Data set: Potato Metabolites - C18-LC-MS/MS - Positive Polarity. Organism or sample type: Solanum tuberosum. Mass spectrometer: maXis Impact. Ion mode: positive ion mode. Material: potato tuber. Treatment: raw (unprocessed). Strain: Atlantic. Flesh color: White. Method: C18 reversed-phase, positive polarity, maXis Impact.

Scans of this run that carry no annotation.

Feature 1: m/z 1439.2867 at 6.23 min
m/z: 86.098 116.070 130.063 245.127 263.137 360.194 1084.271 1352.246 1395.294 1400.602 1400.919 1401.290 1416.068 1430.577 1432.963 1433.106 1433.469 1439.286
RelativeIntensity: 12.4 20.3 10.2 18.3 10.4 21.3 11.7 10.2 11.0 15.2 12.7 13.3 10.1 14.6 16.6 10.4 10.5 100.0

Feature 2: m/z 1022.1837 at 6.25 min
m/z: 45.992 120.080 159.091 165.102 187.143 233.126 234.128 242.082 248.139 259.106 260.108 276.134 277.134 278.141 279.097 318.142 376.152 377.147
RelativeIntensity: 9.6 100.0 10.3 52.8 11.8 20.8 12.4 18.2 10.7 32.6 12.3 65.6 15.0 9.6 11.6 11.0 24.3 13.3

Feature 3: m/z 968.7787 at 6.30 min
m/z: 86.098 136.074 183.148 185.165 199.107 213.160 227.102 247.128 248.133 249.160 263.137 277.151 326.241 784.910 812.928 887.961 915.477 915.737
RelativeIntensity: 30.3 39.4 12.2 51.4 18.6 100.0 24.1 21.9 12.3 22.4 17.2 16.5 18.8 11.6 12.0 15.0 13.0 13.6

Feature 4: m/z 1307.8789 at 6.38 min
m/z: 116.068 129.102 136.075 159.088 181.097 209.090 211.145 279.100 487.184 488.183 572.270 573.269 587.422 600.262 1269.193 1270.554 1302.244 1307.875
RelativeIntensity: 16.1 12.1 41.8 26.4 24.3 31.7 15.0 28.9 100.0 29.5 31.7 12.3 11.6 15.5 13.9 13.4 14.5 73.5

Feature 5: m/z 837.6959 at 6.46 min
m/z: 129.105 157.099 159.089 185.098 192.114 245.092 288.209 300.115 334.148 343.174 425.247 499.246 798.440 798.941 799.439 799.945 819.902 837.693
RelativeIntensity: 15.5 17.2 14.3 21.6 14.3 28.7 14.7 28.3 15.9 15.1 27.2 19.3 100.0 54.5 57.9 22.0 14.9 17.4

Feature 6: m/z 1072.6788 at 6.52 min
m/z: 116.072 117.075 120.082 130.064 136.074 143.116 185.090 187.143 202.121 217.134 245.127 251.099 360.192 1068.676 1068.940 1069.217 1069.925 1072.677
RelativeIntensity: 100.0 25.0 17.7 13.8 26.4 18.3 14.7 19.3 20.1 32.2 16.9 13.8 13.0 20.3 15.9 13.3 14.3 19.9

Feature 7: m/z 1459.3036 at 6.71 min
m/z: 86.097 116.070 131.082 187.148 215.144 229.151 529.589 1420.229 1421.290 1421.951 1436.615 1448.575 1450.020 1454.302 1454.633 1456.628 1457.588 1459.297
RelativeIntensity: 54.4 93.4 42.5 33.7 39.4 48.7 38.5 37.2 50.5 36.3 35.4 35.0 36.3 48.3 47.8 53.1 37.6 100.0

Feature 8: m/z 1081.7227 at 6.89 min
m/z: 84.084 86.100 102.052 116.071 119.055 120.079 126.096 129.104 136.076 187.144 188.151 229.153 237.121 267.118 286.106 1076.303 1078.969 1079.947
RelativeIntensity: 17.2 26.2 15.4 100.0 25.0 43.2 17.2 24.1 22.8 35.6 14.5 56.1 15.4 14.3 15.2 15.9 21.8 15.9

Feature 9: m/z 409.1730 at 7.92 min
m/z: 112.112 113.966 130.999 152.994 175.007 205.981 225.861 228.922 253.856 262.997 281.125 307.049 320.299 367.830 372.781 383.246 407.181 409.174
RelativeIntensity: 9.0 8.8 6.7 7.7 12.4 7.1 8.6 6.0 6.4 6.4 6.8 7.3 10.6 5.7 5.8 6.4 9.4 100.0

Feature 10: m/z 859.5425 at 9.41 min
m/z: 89.066 133.086 134.094 155.119 175.131 178.133 220.125 248.211 316.098 390.847 509.975 570.397 621.990 661.728 718.824 825.557 855.581 859.537
RelativeIntensity: 10.8 12.5 8.5 9.9 8.2 9.1 10.4 8.9 9.5 8.7 9.5 11.6 12.0 16.3 9.3 8.5 10.8 100.0

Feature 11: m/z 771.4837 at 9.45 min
m/z: 149.940 261.041 267.284 314.219 371.822 380.313 412.745 450.808 453.955 468.967 472.894 490.686 544.861 561.334 571.375 591.772 767.404 771.483
RelativeIntensity: 3.8 3.5 3.1 3.5 3.0 3.0 3.7 2.8 3.0 4.3 4.6 3.0 2.8 5.2 3.0 2.8 3.4 100.0

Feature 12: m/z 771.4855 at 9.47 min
m/z: 89.064 131.102 147.083 175.982 219.120 247.206 248.216 517.876 528.728 589.062 618.817 624.379 639.177 652.629 728.837 750.979 754.579 771.484
RelativeIntensity: 3.7 2.8 2.5 2.7 2.7 3.8 3.0 3.2 3.0 2.6 3.8 2.5 3.1 2.6 3.0 3.2 2.6 100.0

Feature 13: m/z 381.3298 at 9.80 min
m/z: 100.027 111.038 113.015 125.994 127.032 129.046 145.044 171.865 191.141 192.149 210.991 255.065 257.146 348.227 363.317 364.312 365.300 381.329
RelativeIntensity: 7.1 29.7 12.1 6.8 20.5 23.8 27.2 8.5 7.4 6.9 6.7 6.7 6.9 6.9 16.7 10.8 13.4 100.0

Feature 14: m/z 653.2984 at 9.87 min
m/z: 83.047 109.095 165.091 175.150 257.152 409.086 495.160 503.141 541.172 542.174 579.222 590.970 596.224 596.774 597.233 598.249 635.302 653.300
RelativeIntensity: 9.6 11.6 50.3 13.7 9.8 10.9 10.0 9.1 33.0 14.2 25.6 9.1 11.9 10.2 40.2 19.8 10.4 100.0

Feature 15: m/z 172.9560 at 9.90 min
m/z: 88.911 89.941 90.904 91.904 92.902 97.930 99.938 108.958 113.962 117.957 118.050 131.929 133.929 137.962 143.084 147.955 150.016 158.979
RelativeIntensity: 10.0 14.9 100.0 9.1 26.8 11.1 8.4 12.2 9.5 9.1 11.3 34.6 11.1 8.9 9.3 13.1 10.0 10.9

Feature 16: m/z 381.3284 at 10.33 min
m/z: 77.008 96.006 96.089 100.021 111.037 113.016 115.041 127.030 129.047 145.044 159.011 186.957 198.912 315.864 347.286 363.319 365.295 381.329
RelativeIntensity: 6.7 6.0 7.4 6.1 21.2 11.3 8.0 17.3 25.7 12.6 5.9 6.7 7.3 6.1 15.1 17.7 6.6 100.0

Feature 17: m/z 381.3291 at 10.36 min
m/z: 102.022 111.037 113.016 114.018 127.031 129.045 145.042 153.080 179.108 303.839 314.875 345.276 347.294 348.290 363.318 364.323 365.293 381.329
RelativeIntensity: 6.2 7.1 6.7 6.5 15.6 9.8 9.5 6.3 6.0 5.9 5.9 5.7 8.5 6.0 14.7 7.1 11.7 100.0

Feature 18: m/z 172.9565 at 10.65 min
m/z: 88.904 89.941 90.904 90.939 91.007 91.904 92.901 98.954 110.928 113.966 114.947 129.068 129.971 131.932 132.005 141.966 148.939 161.938
RelativeIntensity: 9.7 10.4 100.0 12.8 12.6 11.3 36.3 9.3 13.3 8.6 13.5 10.6 8.9 8.9 9.1 8.9 10.4 9.3

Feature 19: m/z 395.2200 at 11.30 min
m/z: 116.980 158.995 160.986 170.995 173.006 174.990 185.013 307.136 309.150 311.166 312.173 313.169 327.160 329.177 330.177 331.178 347.186 348.190
RelativeIntensity: 27.4 36.7 33.4 39.9 41.5 35.7 34.4 61.5 69.1 78.7 30.9 43.4 100.0 63.3 33.6 30.6 68.5 27.6

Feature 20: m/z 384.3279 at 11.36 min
m/z: 110.109 111.035 145.003 149.935 207.926 215.141 229.016 287.866 299.997 301.739 305.877 313.205 329.822 332.945 360.251 381.323 382.335 384.325
RelativeIntensity: 11.4 10.3 10.1 8.7 9.5 10.5 8.7 11.6 10.3 10.6 10.6 9.5 10.5 12.0 8.9 13.3 9.1 100.0

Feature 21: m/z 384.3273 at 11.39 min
m/z: 95.021 107.086 134.964 140.935 142.998 146.046 147.040 152.980 162.093 169.986 233.843 262.051 283.869 298.106 303.846 331.221 382.332 384.329
RelativeIntensity: 12.6 10.2 13.1 20.4 13.1 14.5 9.7 10.9 10.4 14.3 15.2 10.4 10.4 9.7 11.9 16.9 12.6 100.0

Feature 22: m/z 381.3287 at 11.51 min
m/z: 107.088 127.034 129.048 144.094 145.017 145.940 147.016 191.030 191.980 201.874 203.963 237.997 243.839 261.832 266.836 269.865 365.301 381.331
RelativeIntensity: 20.5 21.7 22.4 17.7 18.1 23.6 21.7 20.1 17.7 19.3 18.5 20.1 17.3 25.2 18.1 22.0 41.3 100.0

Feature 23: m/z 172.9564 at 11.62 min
m/z: 90.904 91.907 92.902 93.900 97.066 97.995 115.966 116.979 117.053 124.077 125.958 128.962 130.964 132.969 133.929 140.949 148.981 151.937
RelativeIntensity: 100.0 11.5 41.3 8.4 8.8 7.7 8.5 7.5 11.8 7.5 7.3 7.4 15.0 7.5 9.9 8.4 7.7 15.2

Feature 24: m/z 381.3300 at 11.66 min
m/z: 81.070 95.003 111.038 126.971 144.928 145.050 171.957 176.896 199.032 216.155 230.831 259.043 295.147 302.769 347.286 363.320 379.825 381.331
RelativeIntensity: 13.9 15.6 9.4 9.6 11.4 18.3 11.2 9.8 9.8 12.5 10.6 13.9 10.6 11.6 9.8 14.1 12.1 100.0

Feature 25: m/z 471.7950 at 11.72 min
m/z: 101.961 121.986 133.937 148.933 149.945 166.946 172.860 176.928 194.940 194.991 196.943 204.934 204.958 208.932 212.950 217.954 391.688 424.912
RelativeIntensity: 15.4 11.8 11.6 22.4 16.4 31.7 13.6 17.4 100.0 13.6 11.6 30.2 13.6 12.6 37.0 32.3 12.8 14.6

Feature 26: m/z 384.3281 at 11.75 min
m/z: 99.063 115.962 117.072 118.999 129.047 130.050 131.002 132.824 154.948 182.139 207.869 243.159 287.026 320.130 320.856 341.133 382.336 384.328
RelativeIntensity: 11.7 8.1 10.3 7.9 14.5 8.8 10.1 9.3 8.6 7.9 8.2 7.9 9.3 8.2 8.8 10.8 27.8 100.0

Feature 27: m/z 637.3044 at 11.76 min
m/z: 83.053 114.956 133.105 141.079 147.116 151.016 215.933 251.044 260.992 337.023 381.291 393.088 394.089 413.048 449.149 469.123 582.336 637.305
RelativeIntensity: 4.4 4.4 10.5 5.1 11.8 4.9 4.7 5.5 7.6 18.3 4.3 21.9 6.6 7.4 9.0 8.5 5.1 100.0

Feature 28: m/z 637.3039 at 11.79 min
m/z: 91.054 147.116 215.141 227.042 239.049 241.197 271.204 295.106 313.123 351.174 369.183 393.092 449.149 450.152 581.242 582.247 583.263 637.304
RelativeIntensity: 2.2 5.1 3.1 2.1 2.1 2.1 3.0 2.3 2.1 3.8 2.5 3.0 33.0 6.1 11.9 5.0 2.5 100.0

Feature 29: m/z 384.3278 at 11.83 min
m/z: 89.045 95.003 107.088 131.045 145.043 145.060 158.874 172.952 174.973 227.046 229.913 237.130 251.991 299.017 313.283 381.336 382.328 384.328
RelativeIntensity: 10.1 9.4 11.1 9.7 8.6 8.6 7.8 10.9 12.0 8.1 8.4 8.1 9.1 11.7 8.6 10.9 10.2 100.0

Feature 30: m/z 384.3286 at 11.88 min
m/z: 83.086 121.037 130.052 132.049 136.008 147.046 179.867 200.846 217.152 229.931 281.115 290.879 322.810 331.883 338.863 381.341 382.322 384.329
RelativeIntensity: 9.3 9.4 7.8 9.6 8.0 8.3 9.6 10.0 8.3 8.0 8.5 9.1 8.9 8.0 8.0 8.1 19.3 100.0

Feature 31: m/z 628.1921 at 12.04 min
m/z: 167.054 207.033 223.065 224.066 225.042 281.051 282.051 283.053 285.008 286.014 299.062 300.058 341.010 355.068 356.069 359.026 360.021 371.103
RelativeIntensity: 25.9 23.5 63.4 18.3 52.2 29.2 19.8 17.5 37.1 28.7 43.1 24.5 23.2 100.0 40.2 32.4 28.2 30.0

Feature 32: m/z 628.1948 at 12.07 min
m/z: 149.043 223.064 224.065 225.044 226.048 267.000 281.051 285.009 299.061 300.065 301.060 341.015 355.070 356.069 357.066 359.029 371.100 429.092
RelativeIntensity: 18.3 58.2 11.5 22.0 14.4 24.0 28.8 39.4 42.9 16.7 12.5 15.4 100.0 40.3 18.0 19.6 18.8 15.5

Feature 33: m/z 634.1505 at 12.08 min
m/z: 98.074 102.064 115.958 147.040 184.049 225.060 227.038 228.048 287.016 301.062 305.018 345.007 357.063 361.032 368.296 372.294 571.970 597.183
RelativeIntensity: 60.2 53.4 54.4 48.5 50.5 68.0 45.7 43.7 44.7 44.7 45.7 44.7 100.0 42.7 45.7 44.7 46.6 47.6

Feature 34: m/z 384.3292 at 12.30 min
m/z: 95.022 103.959 115.959 147.042 167.921 171.058 180.011 185.955 207.041 248.995 262.981 283.219 338.095 360.281 365.299 366.304 382.334 384.328
RelativeIntensity: 8.1 7.4 7.0 6.2 6.0 5.5 6.5 6.2 5.8 5.5 6.9 5.5 6.3 5.6 7.1 5.9 8.0 100.0

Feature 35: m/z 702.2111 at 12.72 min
m/z: 149.041 223.065 225.043 281.050 285.010 297.076 299.063 341.017 342.017 355.069 356.071 357.067 359.027 360.028 361.024 371.102 429.094 430.087
RelativeIntensity: 18.2 58.0 27.0 30.1 28.9 16.5 41.8 29.0 17.8 100.0 49.2 26.9 41.4 24.5 16.3 41.2 23.9 19.6

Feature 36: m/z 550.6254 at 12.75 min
m/z: 151.934 174.054 176.167 187.158 204.057 246.916 258.934 265.166 268.889 271.979 287.956 298.350 315.009 318.786 327.187 407.057 534.450 550.628
RelativeIntensity: 8.3 10.3 7.8 8.0 12.4 7.6 8.7 11.3 8.3 7.8 7.6 11.7 7.6 8.0 8.3 9.0 8.3 100.0

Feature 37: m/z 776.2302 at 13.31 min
m/z: 149.047 223.063 225.044 266.998 281.051 285.010 299.061 341.019 342.014 355.069 356.069 357.068 359.028 360.032 371.099 372.099 373.100 429.086
RelativeIntensity: 17.0 69.4 28.5 18.3 30.4 33.6 86.9 33.6 22.4 100.0 55.9 34.5 41.5 16.9 36.1 21.3 32.2 36.4

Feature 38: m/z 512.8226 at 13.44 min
m/z: 177.026 190.873 208.883 231.781 274.805 285.814 289.794 294.790 314.813 316.804 318.791 334.801 336.805 363.795 381.802 408.788 426.808 427.804
RelativeIntensity: 18.4 13.0 18.3 12.7 14.2 21.5 12.4 13.5 13.9 17.4 100.0 21.3 68.7 19.5 27.6 19.1 26.6 13.7

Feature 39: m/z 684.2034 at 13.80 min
m/z: 216.974 221.081 223.084 225.050 226.039 239.095 280.292 299.057 341.015 342.018 343.012 355.069 356.068 357.065 359.028 360.032 400.990 429.091
RelativeIntensity: 18.0 37.3 17.5 35.2 31.6 26.0 18.0 39.6 86.4 30.3 18.8 100.0 29.6 45.5 98.2 38.5 19.8 76.1

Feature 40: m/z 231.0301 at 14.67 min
m/z: 103.967 105.955 107.060 121.962 130.965 145.051 148.086 148.977 149.068 150.973 157.062 158.972 160.969 171.999 173.992 179.007 188.003 212.128
RelativeIntensity: 15.7 13.9 22.2 18.6 13.9 14.2 31.2 100.0 19.1 46.4 11.6 67.0 31.7 14.4 13.4 12.4 12.9 22.4

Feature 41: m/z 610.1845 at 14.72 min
m/z: 147.067 149.044 221.085 222.084 225.044 239.093 267.003 268.002 281.051 285.012 286.006 287.009 299.063 344.976 355.069 356.068 357.069 400.983
RelativeIntensity: 16.1 19.4 34.7 14.7 13.9 31.2 20.6 11.3 21.9 23.6 15.9 23.6 39.8 14.8 100.0 19.3 17.3 15.7

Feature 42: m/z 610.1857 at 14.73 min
m/z: 149.044 221.086 239.095 240.094 267.003 281.050 282.054 285.010 286.008 287.007 299.061 300.065 301.067 355.070 356.070 357.069 415.036 418.994
RelativeIntensity: 43.0 56.5 34.3 18.4 30.7 39.2 12.6 61.9 26.5 24.0 45.8 25.6 14.1 100.0 37.3 22.1 14.3 29.0

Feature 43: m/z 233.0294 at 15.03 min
m/z: 121.968 123.968 130.966 132.086 132.965 140.990 148.977 149.076 149.981 150.106 150.975 151.983 158.973 159.982 160.972 161.005 189.036 191.095
RelativeIntensity: 11.1 26.8 23.5 12.0 17.6 10.1 100.0 10.7 16.6 10.5 54.5 14.5 40.5 10.7 41.1 12.2 12.6 10.7
